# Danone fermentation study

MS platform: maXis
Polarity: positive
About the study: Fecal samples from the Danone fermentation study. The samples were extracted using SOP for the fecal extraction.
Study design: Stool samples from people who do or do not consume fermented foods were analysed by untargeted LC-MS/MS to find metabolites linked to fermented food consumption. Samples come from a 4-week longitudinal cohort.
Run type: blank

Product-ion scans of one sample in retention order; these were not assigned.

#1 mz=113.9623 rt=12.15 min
strong (>30%): 113.9647 90.9484
medium (5-30%): 100.9447 108.9609
weak (<5%): 75.9480 91.9482 111.9552

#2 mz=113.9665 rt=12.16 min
strong (>30%): 113.9643 90.9479
medium (5-30%): 100.9449 91.9601
weak (<5%): 99.0085 108.9614

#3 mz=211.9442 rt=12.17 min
strong (>30%): 149.0608 105.0344
medium (5-30%): 150.0642 193.9285 143.9972
weak (<5%): 106.0405 176.1512 197.0101 180.9828 109.1085

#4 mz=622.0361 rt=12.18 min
strong (>30%): 622.0278
medium (5-30%): 477.9987 106.0404 573.9357 241.9569 149.0646 413.9810 562.9139 307.1572 520.9692

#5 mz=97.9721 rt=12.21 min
strong (>30%): 87.0051
medium (5-30%): 96.0112 95.0131 80.9730

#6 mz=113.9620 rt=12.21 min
strong (>30%): 90.9490 113.9641
medium (5-30%): 100.9441 108.9593 108.0121 101.0294 100.9191 92.9447 109.9533

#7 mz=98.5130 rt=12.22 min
strong (>30%): 87.0045 96.0104 95.0164 77.9993

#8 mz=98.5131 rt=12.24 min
strong (>30%): 96.0108 87.0047
medium (5-30%): 86.0089 79.9868

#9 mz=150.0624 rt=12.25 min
strong (>30%): 150.0661 105.0324
medium (5-30%): 105.0072 120.8997 78.0393 131.0692 92.0600 107.0527 132.0038 105.0666

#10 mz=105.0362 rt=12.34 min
strong (>30%): 105.0349
medium (5-30%): 77.0393 95.0493

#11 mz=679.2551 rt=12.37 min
strong (>30%): 365.1378 337.1074
medium (5-30%): 366.1396 338.1040 604.9055
weak (<5%): 651.4705 626.8096 628.5355 240.1328 404.8353

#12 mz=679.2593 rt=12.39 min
strong (>30%): 365.1365 337.1051 366.1432
medium (5-30%): 338.1079 545.5084 606.9041 615.4377 628.6747 523.6875 603.7683
